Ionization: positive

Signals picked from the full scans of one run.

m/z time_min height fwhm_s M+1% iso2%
182.987 8.72 3.1e1 4 - -
155.009 8.73 3.2e1 4 - -
143.966 8.73 1.4e1 6 - -
155.004 8.74 4.3e1 7 - -
183.990 8.74 7.1e0 5 - -
303.893 8.75 1.3e1 8 - -
139.989 8.76 2.2e1 6 - -
258.894 8.76 9.2e0 4 - -
113.018 8.78 1.0e1 4 - -
172.004 8.78 8.1e0 3 - -
185.990 8.81 1.5e1 9 - -
111.985 8.82 2.4e1 7 - -
115.969 8.82 1.6e1 3 - -
139.965 8.82 1.0e1 6 - -
184.997 8.85 1.6e1 4 - -
114.979 8.85 9.6e0 5 - -
201.015 8.87 3.1e1 3 - -
100.016 8.87 8.1e0 5 - -
125.987 8.87 7.1e0 3 - -
112.523 8.88 1.2e1 5 - -
114.976 8.88 1.2e1 5 - -
130.012 8.88 1.0e1 4 - -
185.985 8.89 1.6e1 5 - -
241.887 8.89 1.5e1 8 - -
110.522 8.90 5.1e0 6 - -
117.967 8.90 8.3e0 4 - -
155.003 8.92 3.7e1 3 - -
128.956 8.93 4.4e1 37 - -
112.960 8.93 1.2e1 3 - -
111.526 8.94 1.9e1 8 - -
113.020 8.95 1.0e1 4 - -
183.999 8.95 6.1e0 4 - -
102.039 8.96 7.5e0 4 - -
182.990 8.96 3.0e1 6 - -
149.032 8.96 7.1e0 6 - -
100.512 8.98 2.0e1 11 - -
145.960 8.98 1.3e1 4 - -
102.133 8.98 7.1e0 4 - -
121.069 8.99 4.8e1 8 13 -
101.506 8.99 6.1e0 5 - -
140.948 8.99 5.8e0 4 - -
267.131 9.00 3.7e1 6 - -
446.256 9.00 9.1e0 4 - -
433.253 9.01 3.8e1 6 - -
389.196 9.01 2.7e1 5 - -
790.391 9.01 2.0e1 7 - -
142.964 9.02 1.1e1 5 - -
221.057 9.02 9.1e0 4 - -
147.076 9.02 8.1e0 5 - -
102.096 9.03 2.3e1 14 - -
169.987 9.03 1.2e1 4 - -
111.524 9.05 1.4e1 7 - -
106.080 9.06 1.4e1 3 - -
114.971 9.06 8.1e0 5 - -
795.354 9.07 1.1e1 8 - -
121.071 9.07 4.3e1 14 - -
112.960 9.07 9.1e0 3 - -
156.977 9.07 6.1e0 4 - -
172.001 9.08 8.1e0 2 - -
242.885 9.08 6.1e0 2 - -
110.519 9.08 6.1e0 4 - -
236.940 9.08 6.0e0 4 - -
100.515 9.09 1.9e1 5 - -
475.266 9.10 1.4e1 2 - -
182.990 9.11 2.9e1 4 - -
143.968 9.11 1.5e1 4 - -
165.997 9.13 6.1e0 4 - -
117.970 9.14 9.1e0 6 - -
149.955 9.15 7.1e0 3 - -
201.015 9.16 2.5e1 3 - -
267.126 9.16 2.5e1 3 - -
113.020 9.17 1.0e1 3 - -
486.101 9.18 1.6e1 8 - -
115.969 9.18 2.0e1 17 - -
142.971 9.18 1.2e1 6 - -
114.979 9.18 6.8e0 6 - -
112.521 9.21 8.8e0 3 - -
159.969 9.23 7.1e0 4 - -
143.962 9.23 1.4e1 4 - -
186.964 9.24 3.3e1 7 - -
467.243 9.25 1.4e1 3 - -
474.254 9.26 4.1e1 4 - -
117.971 9.27 6.1e0 6 - -
433.248 9.28 2.0e1 4 - -
113.020 9.28 1.3e1 6 - -
112.966 9.28 7.4e0 4 - -
130.975 9.29 3.4e1 6 - -
158.006 9.29 1.7e1 5 - -
111.523 9.29 1.4e1 13 - -
111.982 9.30 2.2e1 5 - -
213.905 9.31 7.1e0 4 - -
169.985 9.33 2.0e1 3 - -
114.976 9.33 1.0e1 5 - -
100.014 9.33 7.1e0 3 - -
201.015 9.34 2.9e1 3 - -
128.957 9.36 4.1e1 11 - -
102.032 9.36 1.1e1 5 - -
139.026 9.36 7.1e0 3 - -
143.968 9.38 1.7e1 5 - -
100.011 9.38 5.2e0 6 - -
139.993 9.39 2.8e1 5 - -
112.959 9.39 9.1e0 6 - -
130.009 9.39 6.5e0 3 - -
159.973 9.39 6.1e0 3 - -
102.036 9.40 6.1e0 3 - -
117.962 9.41 1.2e1 3 - -
115.965 9.42 1.5e1 6 - -
145.935 9.42 1.1e1 5 - -
172.000 9.42 1.0e1 3 - -
204.982 9.42 6.1e0 3 - -
155.003 9.43 4.1e1 25 - -
110.025 9.43 2.7e1 5 - -
153.988 9.43 6.1e0 3 - -
139.964 9.45 6.7e0 4 - -
241.898 9.47 1.8e1 4 - -
186.968 9.48 3.5e1 26 - -
243.891 9.48 7.7e0 5 - -
112.964 9.49 1.3e1 6 - -
141.001 9.49 1.2e1 9 - -
258.900 9.49 1.0e1 2 - -
113.017 9.49 7.1e0 4 - -
111.524 9.50 1.5e1 9 - -
147.970 9.50 8.1e0 4 - -
156.001 9.50 8.1e0 2 - -
102.040 9.50 6.1e0 3 - -
111.984 9.52 1.8e1 10 - -
100.015 9.57 8.1e0 7 - -
140.965 9.57 7.1e0 3 - -
101.072 9.58 6.0e0 4 - -
130.006 9.59 7.1e0 3 - -
102.096 9.61 1.8e1 12 - -
155.004 9.63 3.3e1 8 - -
115.971 9.63 1.9e1 5 - -
100.512 9.64 2.6e1 44 - -
114.975 9.64 1.3e1 4 - -
125.977 9.64 5.1e0 4 - -
186.963 9.65 3.3e1 8 - -
112.521 9.66 1.5e1 15 - -
143.962 9.66 1.4e1 6 - -
111.522 9.66 1.3e1 4 - -
128.959 9.67 2.8e1 4 - -
159.975 9.67 1.2e1 4 - -
149.956 9.67 6.1e0 5 - -
185.988 9.69 1.3e1 12 - -
126.959 9.69 7.1e0 4 - -
115.968 9.71 2.4e1 5 - -
101.072 9.72 5.1e0 8 - -
110.024 9.72 2.5e1 4 - -
130.974 9.73 3.6e1 6 - -
102.097 9.73 2.0e1 6 - -
112.956 9.73 9.1e0 3 - -
139.993 9.75 2.3e1 9 - -
110.021 9.76 3.7e1 61 - -
142.967 9.76 1.1e1 3 - -
100.015 9.76 7.1e0 4 - -
185.993 9.77 1.8e1 13 - -
111.525 9.77 1.8e1 6 - -
169.984 9.77 1.1e1 9 - -
172.001 9.77 1.1e1 2 - -
141.000 9.78 1.2e1 4 - -
201.017 9.79 2.9e1 2 - -
130.971 9.79 2.6e1 5 - -
125.971 9.79 7.1e0 6 - -
101.076 9.79 7.1e0 3 - -
145.931 9.81 6.4e0 5 - -
128.956 9.82 4.4e1 9 - -
112.960 9.82 1.2e1 5 - -
153.985 9.82 6.1e0 5 - -
111.521 9.83 1.7e1 4 - -
110.521 9.83 7.1e0 2 - -
125.981 9.83 7.1e0 3 - -
186.968 9.84 3.4e1 11 - -
182.991 9.84 3.3e1 2 - -
158.006 9.84 9.9e0 5 - -
113.019 9.85 7.1e0 5 - -
124.957 9.85 5.1e0 4 - -
159.977 9.86 1.2e1 4 - -
303.884 9.87 6.3e0 6 - -
101.513 9.89 7.1e0 4 - -
145.937 9.89 7.1e0 4 - -
124.964 9.89 5.1e0 3 - -
128.958 9.91 3.8e1 6 - -
169.987 9.91 1.3e1 7 - -
101.078 9.91 7.1e0 5 - -
241.896 9.92 2.0e1 3 - -
153.009 9.93 6.1e0 4 - -
415.224 9.94 1.4e1 6 - -
201.019 9.95 2.6e1 5 - -
112.527 9.97 1.5e1 3 - -
154.997 9.99 3.4e1 5 - -
182.990 10.00 3.2e1 6 - -
130.969 10.00 2.6e1 5 - -
145.946 10.00 8.1e0 4 - -
128.960 10.00 4.3e1 3 - -
140.958 10.00 7.5e0 6 - -
159.966 10.01 7.2e0 4 - -
141.003 10.02 1.0e1 2 - -
201.015 10.04 3.3e1 7 - -
101.013 10.05 6.1e0 4 - -
111.524 10.06 1.7e1 14 - -
242.897 10.06 6.8e0 2 - -
346.304 10.07 1.1e1 6 - -
128.957 10.11 3.4e1 11 - -
185.992 10.11 1.4e1 4 - -
117.967 10.11 1.4e1 3 - -
112.523 10.11 1.2e1 15 - -
142.969 10.11 1.1e1 4 - -
108.963 10.11 5.1e0 3 - -
130.973 10.12 3.4e1 12 - -
141.000 10.12 1.3e1 4 - -
153.988 10.12 8.1e0 5 - -
166.000 10.13 6.1e0 2 - -
110.023 10.14 3.5e1 14 - -
115.971 10.14 1.8e1 4 - -
113.021 10.14 7.9e0 4 - -
186.966 10.16 2.3e1 4 - -
102.094 10.16 1.7e1 10 - -
101.076 10.16 8.1e0 7 - -
102.098 10.16 1.7e1 5 - -
111.989 10.16 1.4e1 13 - -
100.017 10.17 8.1e0 3 - -
346.307 10.19 2.3e1 9 - -
367.157 10.19 2.3e1 2 - -
100.012 10.20 6.1e0 4 - -
694.423 10.21 4.1e1 5 37 -
241.892 10.21 1.3e1 2 - -
110.021 10.22 3.2e1 6 - -
201.011 10.22 2.4e1 8 - -
111.522 10.22 1.6e1 21 - -
261.233 10.22 1.8e1 4 - -
128.958 10.24 3.2e1 43 - -
699.364 10.26 3.1e1 5 - -
367.159 10.26 2.3e1 6 - -
694.418 10.27 2.9e1 6 - -
115.972 10.27 1.7e1 3 - -
100.015 10.27 1.3e1 4 - -
112.965 10.28 9.1e0 5 - -
137.992 10.28 7.1e0 3 - -
321.899 10.28 6.1e0 4 - -
158.970 10.29 4.7e1 2 - -
182.991 10.29 2.7e1 6 - -
117.963 10.29 1.0e1 10 - -
113.020 10.30 1.1e1 12 - -
111.984 10.31 1.8e1 5 - -
184.996 10.32 1.8e1 3 - -
110.523 10.32 6.1e0 8 - -
143.965 10.32 1.8e1 12 - -
140.999 10.33 1.4e1 3 - -
155.002 10.34 2.8e1 7 - -
730.302 10.34 2.3e1 4 - -
700.359 10.34 1.1e1 3 - -
140.968 10.34 8.1e0 4 - -
101.075 10.34 8.0e0 9 - -
366.152 10.35 1.5e1 5 - -
153.988 10.35 1.1e1 5 - -
241.895 10.36 2.4e1 4 - -
100.013 10.38 1.2e1 4 - -
258.903 10.38 7.7e0 4 - -
130.016 10.38 7.1e0 6 - -
145.957 10.38 1.4e1 3 - -
153.983 10.38 5.1e0 6 - -
659.369 10.39 2.8e1 11 - -
139.994 10.39 2.5e1 7 - -
111.988 10.42 1.0e1 5 - -
492.277 10.42 7.1e0 5 - -
390.333 10.43 8.1e0 5 - -
102.132 10.43 6.1e0 5 - -
497.324 10.43 3.9e1 7 - -
366.663 10.43 7.1e0 5 - -
731.307 10.44 4.4e1 11 - -
115.969 10.44 2.2e1 28 - -
569.248 10.44 1.9e1 4 - -
243.219 10.44 1.4e1 7 - -
158.971 10.45 4.3e1 2 - -
261.233 10.45 3.8e1 6 - -
143.961 10.45 1.5e1 8 - -
112.522 10.45 1.1e1 3 - -
110.522 10.45 5.1e0 3 - -
262.224 10.46 1.1e1 3 - -
223.997 10.46 6.1e0 4 - -
661.374 10.46 6.1e0 4 - -
700.377 10.47 3.2e1 9 - -
155.003 10.48 2.5e1 5 - -
704.843 10.48 8.2e0 4 - -
706.348 10.49 7.1e0 4 - -
335.274 10.49 4.5e1 5 - -
367.160 10.49 4.3e1 6 - -
695.415 10.49 3.3e1 7 - -
732.316 10.50 1.6e1 3 - -
367.651 10.51 2.1e1 3 - -
102.132 10.51 7.1e0 4 - -
368.157 10.52 1.9e1 5 - -
143.968 10.53 2.7e1 8 - -
142.970 10.53 1.0e1 9 - -
100.013 10.53 8.1e0 3 - -
130.972 10.54 2.2e1 3 - -
139.990 10.55 2.8e1 6 - -
101.511 10.55 8.1e0 8 - -
694.415 10.56 4.8e1 8 - -
184.992 10.56 2.3e1 8 - -
243.225 10.56 8.1e0 3 - -
127.980 10.57 8.6e0 4 - -
335.268 10.58 3.8e1 11 20 -
452.253 10.59 2.0e1 8 - -
112.519 10.59 1.0e1 10 - -
110.525 10.59 5.4e0 3 - -
111.526 10.60 2.7e1 16 - -
182.993 10.60 2.8e1 4 - -
492.285 10.61 2.1e1 4 - -
201.020 10.61 1.7e1 9 - -
112.970 10.62 1.1e1 3 - -
366.149 10.62 7.3e0 5 - -
139.995 10.64 3.4e1 4 - -
155.004 10.64 2.5e1 4 - -
731.307 10.64 2.3e1 11 - -
261.232 10.64 2.0e1 7 - -
478.292 10.65 9.2e0 6 - -
259.902 10.65 6.1e0 11 - -
241.895 10.65 1.6e1 5 - -
117.962 10.65 1.6e1 3 - -
102.095 10.66 1.4e1 6 - -
303.898 10.66 7.1e0 5 - -
113.018 10.67 1.3e1 3 - -
699.373 10.68 4.4e1 5 30 15
130.971 10.68 2.3e1 12 - -
111.971 10.68 7.1e0 6 - -
452.244 10.69 1.3e1 5 - -
159.977 10.69 9.1e0 7 - -
184.994 10.70 1.8e1 6 - -
112.527 10.70 1.5e1 4 - -
100.016 10.70 7.8e0 4 - -
492.281 10.72 2.1e1 4 - -
730.300 10.73 4.5e1 7 48 -
354.287 10.74 2.3e1 4 - -
112.968 10.74 1.4e1 7 - -
695.410 10.75 2.2e1 3 - -
112.523 10.75 1.6e1 4 - -
520.296 10.76 4.6e1 4 - -
700.371 10.76 2.1e1 4 - -
113.019 10.76 1.1e1 4 - -
171.993 10.76 1.0e1 3 - -
699.377 10.76 4.1e1 5 - -
111.525 10.76 2.3e1 10 - -
102.130 10.76 6.1e0 6 - -
335.270 10.78 2.0e1 3 - -
336.253 10.78 7.1e0 5 - -
275.217 10.78 5.1e0 3 - -
110.023 10.79 3.8e1 45 - -
165.991 10.79 8.7e0 7 - -
184.988 10.80 1.7e1 3 - -
115.966 10.80 1.4e1 5 - -
182.990 10.82 3.3e1 6 - -
112.963 10.82 8.1e0 7 - -
649.234 10.82 6.1e0 6 - -
577.281 10.82 2.8e1 3 - -
141.002 10.82 1.3e1 7 - -
102.095 10.83 1.5e1 9 - -
278.225 10.84 3.8e1 6 - -
186.968 10.85 2.7e1 7 - -
100.018 10.85 8.1e0 5 - -
125.974 10.86 8.1e0 5 - -
144.990 10.87 8.1e0 6 - -
110.520 10.87 5.1e0 6 - -
143.962 10.88 2.1e1 4 - -
158.967 10.89 4.3e1 14 - -
241.891 10.89 2.0e1 8 - -
130.972 10.89 2.0e1 4 - -
201.011 10.89 1.9e1 3 - -
185.996 10.90 9.1e0 4 - -
101.516 10.90 6.1e0 5 - -
137.989 10.91 8.1e0 5 - -
113.018 10.92 1.8e1 10 - -
145.967 10.92 8.8e0 5 - -
115.969 10.93 2.3e1 15 - -
595.293 10.93 1.0e1 4 - -
101.010 10.93 5.1e0 8 - -
351.160 10.94 7.8e0 5 - -
101.508 10.94 7.1e0 3 - -
430.898 10.94 7.1e0 4 - -
155.006 10.95 3.4e1 4 - -
201.016 10.95 2.5e1 6 - -
186.992 10.96 1.1e1 5 - -
172.000 10.96 8.1e0 7 - -
527.254 10.97 2.2e1 7 - -
101.078 10.97 7.8e0 5 - -
505.275 10.98 4.2e1 6 - -
112.521 11.02 1.4e1 7 - -
111.982 11.04 1.1e1 7 - -
110.525 11.04 5.1e0 3 - -
130.970 11.04 1.7e1 9 - -
143.962 11.05 1.6e1 3 - -
165.989 11.05 1.1e1 3 - -
125.969 11.05 5.1e0 3 - -
184.989 11.06 2.7e1 10 - -
334.249 11.06 2.7e1 4 - -
117.965 11.06 1.0e1 4 - -
111.524 11.07 2.6e1 30 - -
128.958 11.08 2.9e1 12 - -
241.891 11.08 1.5e1 4 - -
185.993 11.08 1.0e1 3 - -
